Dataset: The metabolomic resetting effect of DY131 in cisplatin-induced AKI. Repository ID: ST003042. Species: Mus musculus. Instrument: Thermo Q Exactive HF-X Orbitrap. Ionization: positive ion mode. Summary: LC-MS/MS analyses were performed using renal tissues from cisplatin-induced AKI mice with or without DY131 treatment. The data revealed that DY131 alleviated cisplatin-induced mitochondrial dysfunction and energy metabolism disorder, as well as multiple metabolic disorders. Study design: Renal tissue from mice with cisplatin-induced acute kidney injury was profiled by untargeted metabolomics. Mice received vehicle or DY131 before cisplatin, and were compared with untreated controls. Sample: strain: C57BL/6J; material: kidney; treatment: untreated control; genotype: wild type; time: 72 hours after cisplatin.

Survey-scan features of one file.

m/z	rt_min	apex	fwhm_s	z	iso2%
180.1	6.88	3.7e4	7	-	-
113.1	6.90	2.5e5	7	-	-
431.1	6.90	2.4e5	4	-	-
254.0	6.90	1.7e5	5	-	-
375.2	6.90	5.1e4	4	-	-
922.2	6.90	4.0e4	4	-	-
361.2	6.91	1.8e5	3	-	-
232.1	6.91	1.8e5	5	-	-
97.1	6.91	1.2e5	13	-	-
303.2	6.91	1.1e5	6	-	-
201.0	6.91	1.0e5	5	-	-
153.1	6.91	8.2e4	8	-	-
152.1	6.91	7.2e4	8	-	-
144.1	6.91	4.6e4	6	-	-
117.1	6.91	3.9e4	6	-	-
186.1	6.93	2.5e5	4	-	-
246.1	6.93	7.4e4	6	-	-
318.2	6.96	1.0e5	11	-	-
356.1	6.96	5.9e4	6	-	-
364.1	6.96	4.0e4	11	-	-
192.0	6.97	2.9e5	6	-	-
333.1	6.97	2.4e5	5	-	-
261.1	6.97	2.2e5	4	-	-
89.1	6.97	1.5e5	5	-	-
317.2	6.97	1.4e5	5	-	-
348.1	6.97	1.1e5	6	-	-
370.2	6.97	7.4e4	5	-	-
808.1	6.99	2.9e5	4	-	-
307.1	6.99	7.0e4	11	-	-
266.1	6.99	6.9e4	12	-	-
237.2	6.99	6.7e4	33	-	-
74.1	6.99	5.6e4	7	-	-
236.1	6.99	4.6e4	27	-	-
300.2	7.00	1.0e5	5	-	-
239.1	7.00	8.0e4	14	-	-
325.1	7.00	7.7e4	12	-	-
107.1	7.00	6.4e4	6	-	-
355.1	7.00	4.3e4	10	-	-
365.1	7.02	1.8e5	8	-	-
381.1	7.02	9.9e4	8	-	-
140.1	7.02	6.2e4	15	-	-
80.1	7.02	5.5e4	11	-	-
211.1	7.02	3.9e4	10	-	-
208.2	7.03	2.6e5	11	1	-
485.1	7.03	1.0e5	4	-	-
388.2	7.03	9.3e4	4	-	-
405.2	7.03	8.9e4	4	-	-
374.1	7.03	6.9e4	4	-	-
115.1	7.03	6.1e4	21	-	-
296.1	7.03	5.1e4	5	-	-
240.1	7.03	2.7e4	8	-	-
343.2	7.05	2.5e5	6	-	-
473.2	7.05	9.9e4	4	-	-
194.1	7.05	8.1e4	15	-	-
225.2	7.06	1.6e5	60	-	-
375.1	7.06	4.3e4	5	-	-
273.1	7.06	3.8e4	7	-	-
615.3	7.08	2.1e5	4	1	-
141.1	7.08	1.7e5	70	-	-
314.2	7.08	1.3e5	6	-	-
288.3	7.08	8.6e4	20	-	-
572.1	7.08	7.4e4	5	-	-
139.1	7.08	6.0e4	19	-	-
158.1	7.08	5.2e4	18	-	-
358.1	7.08	4.7e4	5	-	-
272.1	7.08	4.4e4	8	-	-
80.0	7.08	4.4e4	4	-	-
209.1	7.08	3.9e4	6	-	-
281.1	7.08	3.3e4	14	-	-
439.1	7.10	2.3e5	4	-	-
302.1	7.10	1.9e5	5	-	-
376.2	7.10	1.4e5	4	-	-
275.2	7.10	1.2e5	4	-	-
455.1	7.10	7.8e4	4	-	-
218.1	7.10	7.7e4	4	-	-
427.1	7.10	6.4e4	3	-	-
441.2	7.10	5.7e4	5	-	-
298.1	7.10	4.2e4	11	-	-
201.1	7.10	3.8e4	5	-	-
313.1	7.10	3.2e4	5	-	-
324.1	7.10	3.1e4	6	-	-
183.1	7.10	2.8e4	14	-	-
285.1	7.11	3.4e5	4	-	-
88.0	7.11	3.0e5	7	-	-
361.2	7.11	1.4e5	4	-	-
231.1	7.11	8.3e4	4	-	-
402.2	7.11	7.4e4	4	-	-
305.0	7.11	4.4e4	4	-	-
260.2	7.13	2.3e5	5	-	-
303.1	7.13	1.8e5	6	-	-
289.2	7.13	1.5e5	4	-	-
161.1	7.13	1.0e5	6	-	-
345.1	7.13	5.1e4	5	1	-
207.2	7.13	2.0e4	7	-	-
383.2	7.14	1.1e5	4	-	-
221.1	7.14	7.8e4	7	-	-
214.1	7.14	2.8e4	7	-	-
536.2	7.14	1.6e4	8	-	-
256.1	7.16	3.0e5	7	-	-
184.1	7.16	2.6e5	5	-	-
264.1	7.16	2.6e5	5	1	-
457.1	7.16	1.5e5	4	-	-
300.2	7.16	9.5e4	6	-	-
320.1	7.16	9.3e4	5	-	-
347.2	7.16	6.5e4	8	-	-
310.2	7.16	4.6e4	8	-	-
359.1	7.16	4.5e4	31	-	-
326.1	7.17	2.3e5	4	1	-
172.1	7.17	1.2e5	6	-	-
320.2	7.17	1.1e5	5	-	-
299.1	7.17	1.1e5	5	-	-
153.1	7.17	9.5e4	165	-	-
342.1	7.17	9.3e4	4	-	-
185.1	7.17	6.6e4	6	-	-
210.1	7.17	4.4e4	6	-	-
98.1	7.19	2.7e5	5	-	-
618.1	7.19	6.1e4	4	-	-
341.2	7.19	3.6e4	11	-	-
290.2	7.20	2.8e5	5	-	-
206.1	7.20	2.8e5	5	-	-
157.1	7.20	2.8e5	22	-	-
189.1	7.20	1.3e5	4	-	-
149.1	7.20	1.0e5	11	-	-
266.1	7.20	1.0e5	6	-	-
492.0	7.20	9.7e4	4	-	-
288.2	7.20	9.3e4	7	-	-
263.1	7.20	7.4e4	6	-	-
319.1	7.20	5.9e4	6	-	-
232.1	7.20	4.9e4	4	-	-
209.2	7.20	4.6e4	6	-	-
510.1	7.20	4.0e4	7	-	-
82.1	7.20	3.5e4	24	-	-
74.1	7.20	3.4e4	6	-	-
370.2	7.20	3.1e4	5	-	-
180.1	7.20	3.0e4	12	-	-
419.3	7.20	1.9e4	20	-	-
97.1	7.22	3.0e5	43	-	-
246.1	7.22	1.5e5	7	-	-
284.2	7.22	8.0e4	19	-	-
354.2	7.22	4.1e4	8	-	-
93.0	7.22	3.9e4	22	-	-
167.1	7.22	3.0e4	16	-	-
273.1	7.22	2.7e4	8	-	-
340.2	7.22	2.0e4	4	-	-
83.1	7.24	2.4e5	51	-	-
318.2	7.24	1.4e5	5	-	-
95.1	7.24	9.6e4	207	-	-
197.1	7.24	3.7e4	7	-	-
199.2	7.24	3.1e4	17	-	-
375.1	7.24	2.5e4	8	-	-
200.0	7.25	2.2e5	4	-	-
839.1	7.25	6.4e4	7	1	-
783.2	7.25	3.3e4	7	-	-
181.2	7.25	2.5e4	15	-	-
411.2	7.25	1.8e4	9	-	-
401.1	7.25	1.6e4	5	-	-
164.1	7.27	1.5e5	17	-	-
213.1	7.27	1.4e5	14	-	-
273.2	7.27	1.0e5	5	-	-
316.1	7.27	4.3e4	4	-	-
178.0	7.27	2.6e4	7	-	-
408.1	7.27	2.5e4	4	-	-
388.2	7.28	2.3e5	4	1	-
217.0	7.28	1.3e5	11	-	-
428.0	7.28	1.2e5	5	-	-
285.1	7.28	1.1e5	6	-	-
601.3	7.28	9.9e4	4	-	-
544.1	7.28	5.8e4	4	-	-
289.1	7.28	5.1e4	8	-	-
108.1	7.28	4.9e4	71	-	-
430.1	7.28	1.3e4	10	-	-
459.2	7.30	6.8e4	4	-	-
215.1	7.30	5.8e4	10	-	-
402.2	7.30	5.5e4	4	-	-
272.1	7.30	4.5e4	21	-	-
155.1	7.30	4.4e4	30	-	-
249.1	7.31	2.4e5	6	1	-
246.1	7.31	2.3e5	5	-	-
291.2	7.31	6.3e4	10	-	-
527.1	7.31	3.3e4	4	-	-
309.1	7.33	2.3e5	6	-	-
319.1	7.33	2.1e5	4	-	-
276.1	7.33	2.0e5	3	-	-
306.1	7.33	1.8e5	5	-	-
331.1	7.33	1.1e5	6	-	-
233.1	7.33	1.0e5	9	-	-
204.1	7.33	8.9e4	7	-	-
332.2	7.33	7.4e4	9	-	-
454.2	7.33	6.8e4	5	-	-
210.1	7.33	5.1e4	8	-	-
328.1	7.33	4.3e4	5	-	-
200.1	7.33	2.8e4	9	-	-
265.1	7.33	2.7e4	7	-	-
305.1	7.35	9.3e4	8	-	-
190.1	7.35	9.1e4	4	-	-
374.2	7.35	7.1e4	9	-	-
323.1	7.35	6.9e4	10	-	-
186.1	7.35	6.8e4	8	-	-
234.1	7.35	5.0e4	8	-	-
447.1	7.35	2.1e4	11	-	-
